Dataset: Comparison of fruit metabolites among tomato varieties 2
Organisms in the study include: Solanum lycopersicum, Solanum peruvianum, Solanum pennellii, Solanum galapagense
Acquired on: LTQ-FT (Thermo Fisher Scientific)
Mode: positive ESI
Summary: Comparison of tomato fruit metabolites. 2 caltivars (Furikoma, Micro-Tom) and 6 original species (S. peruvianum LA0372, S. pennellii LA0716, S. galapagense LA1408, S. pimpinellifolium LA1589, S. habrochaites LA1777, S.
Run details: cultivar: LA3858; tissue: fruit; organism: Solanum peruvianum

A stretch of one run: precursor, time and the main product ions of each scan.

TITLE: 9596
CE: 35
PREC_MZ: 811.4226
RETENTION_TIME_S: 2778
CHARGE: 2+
# Mass | RA
666.210 | 12
680.221 | 44
680.981 | 11
722.789 | 9
728.022 | 6
736.875 | 100
737.852 | 6
788.554 | 21
793.666 | 8
1066.437 | 6
1164.517 | 7
1165.547 | 15
1166.592 | 5
1222.505 | 7

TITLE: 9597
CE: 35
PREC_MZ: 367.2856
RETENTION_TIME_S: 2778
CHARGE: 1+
# Mass | RA
277.203 | 7
286.265 | 25
349.359 | 100

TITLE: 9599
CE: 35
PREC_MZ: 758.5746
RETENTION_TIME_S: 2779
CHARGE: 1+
# Mass | RA
265.031 | 26
404.983 | 80
406.427 | 56
478.527 | 64
496.169 | 81
502.352 | 75
547.518 | 26
565.367 | 36
573.485 | 100
575.692 | 35
582.099 | 68
617.815 | 33
629.509 | 45
710.156 | 29

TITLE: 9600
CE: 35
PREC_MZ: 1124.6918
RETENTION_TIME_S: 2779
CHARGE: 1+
# Mass | RA
995.547 | 7
1038.596 | 4
1065.754 | 38
1066.649 | 100
1105.595 | 6
1106.609 | 28

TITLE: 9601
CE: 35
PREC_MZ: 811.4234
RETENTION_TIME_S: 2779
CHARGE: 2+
# Mass | RA
666.497 | 12
680.293 | 53
680.944 | 10
722.764 | 11
728.152 | 7
736.722 | 100
737.444 | 46
788.576 | 25
793.830 | 12
1066.445 | 9
1164.533 | 11
1165.543 | 23
1166.543 | 6
1222.552 | 11

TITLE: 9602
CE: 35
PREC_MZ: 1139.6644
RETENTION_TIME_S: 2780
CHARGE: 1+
# Mass | RA
1010.529 | 5
1081.521 | 100
1121.514 | 38

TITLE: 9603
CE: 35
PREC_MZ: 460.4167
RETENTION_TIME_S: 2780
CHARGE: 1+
# Mass | RA
177.207 | 6
201.170 | 6
287.859 | 5
317.378 | 7
329.245 | 4
330.181 | 6
344.213 | 7
384.253 | 7
391.190 | 7
425.447 | 7
429.206 | 5
433.328 | 9
442.026 | 38
443.256 | 100

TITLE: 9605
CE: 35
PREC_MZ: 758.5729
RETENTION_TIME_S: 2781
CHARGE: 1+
# Mass | RA
387.452 | 33
392.477 | 20
405.443 | 59
406.272 | 19
446.094 | 25
478.471 | 38
482.154 | 27
496.265 | 49
501.495 | 51
502.362 | 45
563.434 | 20
573.286 | 100
575.606 | 19
740.412 | 42

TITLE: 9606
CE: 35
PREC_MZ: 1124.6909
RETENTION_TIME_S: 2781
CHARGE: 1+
# Mass | RA
994.653 | 4
995.612 | 7
1065.608 | 54
1066.611 | 100
1096.673 | 4
1105.582 | 11
1106.608 | 27

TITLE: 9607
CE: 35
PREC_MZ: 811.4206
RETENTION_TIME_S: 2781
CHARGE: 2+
# Mass | RA
666.467 | 14
679.800 | 6
680.492 | 58
722.841 | 15
736.783 | 100
737.475 | 32
788.498 | 23
793.736 | 11
1065.489 | 5
1066.453 | 7
1164.632 | 9
1165.657 | 18
1166.559 | 6
1222.598 | 9

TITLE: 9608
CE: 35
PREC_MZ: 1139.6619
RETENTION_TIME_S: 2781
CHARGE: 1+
# Mass | RA
1010.562 | 4
1081.591 | 100
1121.575 | 38

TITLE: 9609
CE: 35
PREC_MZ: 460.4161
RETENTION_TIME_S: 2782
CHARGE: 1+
# Mass | RA
228.233 | 11
238.915 | 8
284.281 | 15
291.270 | 7
291.907 | 11
324.287 | 15
338.179 | 28
383.247 | 6
414.833 | 24
424.787 | 14
428.408 | 7
442.716 | 72
443.380 | 100
450.735 | 13

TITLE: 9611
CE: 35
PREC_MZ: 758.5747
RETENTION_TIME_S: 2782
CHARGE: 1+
# Mass | RA
325.153 | 11
335.391 | 11
387.680 | 11
478.444 | 50
492.308 | 12
496.177 | 23
501.370 | 7
502.331 | 64
546.977 | 20
554.586 | 14
573.387 | 100
574.842 | 9
629.853 | 15
722.842 | 11

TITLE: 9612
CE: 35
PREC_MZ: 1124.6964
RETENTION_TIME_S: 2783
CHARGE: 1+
# Mass | RA
995.638 | 6
1066.542 | 100
1106.666 | 24

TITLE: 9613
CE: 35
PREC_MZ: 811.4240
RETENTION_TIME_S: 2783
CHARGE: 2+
# Mass | RA
666.228 | 15
680.240 | 59
681.094 | 16
722.963 | 19
728.172 | 9
736.750 | 100
737.595 | 39
788.538 | 18
793.415 | 8
1066.409 | 8
1164.467 | 8
1165.516 | 19
1166.535 | 7
1222.593 | 7

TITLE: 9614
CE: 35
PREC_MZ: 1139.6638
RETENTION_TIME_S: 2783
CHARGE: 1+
# Mass | RA
1081.521 | 100
1121.589 | 39

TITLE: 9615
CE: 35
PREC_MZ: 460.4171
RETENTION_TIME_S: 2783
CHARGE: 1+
# Mass | RA
180.194 | 9
213.109 | 9
247.248 | 13
253.150 | 13
273.174 | 17
284.344 | 12
332.884 | 12
337.927 | 12
379.732 | 23
392.730 | 30
396.101 | 10
425.339 | 51
442.128 | 58
443.097 | 100

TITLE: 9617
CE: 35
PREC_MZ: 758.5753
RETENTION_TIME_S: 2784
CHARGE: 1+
# Mass | RA
281.148 | 16
429.305 | 18
478.519 | 55
495.821 | 27
502.421 | 68
516.515 | 15
573.541 | 100
575.562 | 21
595.023 | 16
599.353 | 13
617.627 | 82
660.538 | 20
712.401 | 14
740.543 | 21

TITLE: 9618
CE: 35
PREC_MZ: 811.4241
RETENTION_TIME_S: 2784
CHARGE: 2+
# Mass | RA
666.234 | 11
680.187 | 43
680.923 | 16
722.810 | 8
723.464 | 5
736.898 | 100
737.905 | 6
788.270 | 15
788.949 | 8
793.766 | 8
1066.504 | 7
1164.629 | 5
1165.534 | 13
1222.575 | 7

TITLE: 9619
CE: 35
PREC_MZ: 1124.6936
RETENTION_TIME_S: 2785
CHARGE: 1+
# Mass | RA
995.626 | 6
1065.757 | 17
1066.603 | 100
1106.642 | 24

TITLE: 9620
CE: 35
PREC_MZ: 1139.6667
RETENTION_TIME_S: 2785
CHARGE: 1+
# Mass | RA
1081.554 | 100
1121.622 | 40

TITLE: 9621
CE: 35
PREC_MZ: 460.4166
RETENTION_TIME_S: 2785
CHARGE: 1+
# Mass | RA
161.188 | 11
242.726 | 13
270.189 | 17
284.909 | 11
324.084 | 13
324.865 | 28
372.206 | 19
387.205 | 13
401.182 | 11
414.341 | 29
418.165 | 16
442.401 | 100
443.382 | 80
451.133 | 18

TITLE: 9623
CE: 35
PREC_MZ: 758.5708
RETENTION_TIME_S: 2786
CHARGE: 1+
# Mass | RA
419.493 | 17
477.438 | 14
478.683 | 20
496.263 | 41
502.445 | 100
519.403 | 53
528.975 | 35
573.104 | 72
573.772 | 80
575.577 | 23
617.461 | 18
651.234 | 16
697.084 | 13
742.892 | 21

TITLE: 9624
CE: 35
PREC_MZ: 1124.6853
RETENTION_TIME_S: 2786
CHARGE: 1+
# Mass | RA
995.625 | 6
1038.502 | 5
1065.813 | 23
1066.654 | 100
1106.656 | 25

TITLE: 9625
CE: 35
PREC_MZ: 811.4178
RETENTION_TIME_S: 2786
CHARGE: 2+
# Mass | RA
666.302 | 14
680.344 | 51
722.819 | 8
728.114 | 6
736.756 | 100
737.482 | 29
788.537 | 20
794.087 | 8
995.475 | 5
1066.493 | 7
1164.464 | 7
1165.502 | 19
1166.501 | 6
1222.505 | 9

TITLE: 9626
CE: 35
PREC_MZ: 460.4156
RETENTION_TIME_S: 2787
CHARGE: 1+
# Mass | RA
149.082 | 7
243.292 | 7
315.330 | 10
324.794 | 13
331.777 | 15
378.992 | 13
403.229 | 9
414.066 | 7
418.679 | 18
424.231 | 10
425.314 | 19
428.459 | 15
442.398 | 50
443.105 | 100

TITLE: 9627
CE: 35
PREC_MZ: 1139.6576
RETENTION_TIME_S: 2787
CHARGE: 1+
# Mass | RA
1081.551 | 100
1121.564 | 37

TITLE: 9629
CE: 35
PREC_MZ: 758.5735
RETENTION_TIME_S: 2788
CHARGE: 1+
# Mass | RA
469.238 | 25
479.316 | 17
483.859 | 14
496.398 | 58
502.288 | 91
520.332 | 27
526.894 | 17
573.341 | 100
592.473 | 27
599.441 | 31
622.838 | 18
723.399 | 15
740.203 | 23
741.250 | 17

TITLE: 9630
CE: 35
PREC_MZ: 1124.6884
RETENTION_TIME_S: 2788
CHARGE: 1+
# Mass | RA
995.613 | 6
1038.629 | 4
1065.737 | 21
1066.607 | 100
1105.883 | 4
1106.626 | 25

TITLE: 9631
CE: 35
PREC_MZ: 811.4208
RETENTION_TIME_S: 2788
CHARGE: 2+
# Mass | RA
666.173 | 12
679.840 | 16
680.525 | 41
722.504 | 6
723.196 | 8
736.728 | 100
737.514 | 20
788.234 | 16
788.905 | 5
793.183 | 6
1065.423 | 5
1066.431 | 6
1164.508 | 11
1165.519 | 15
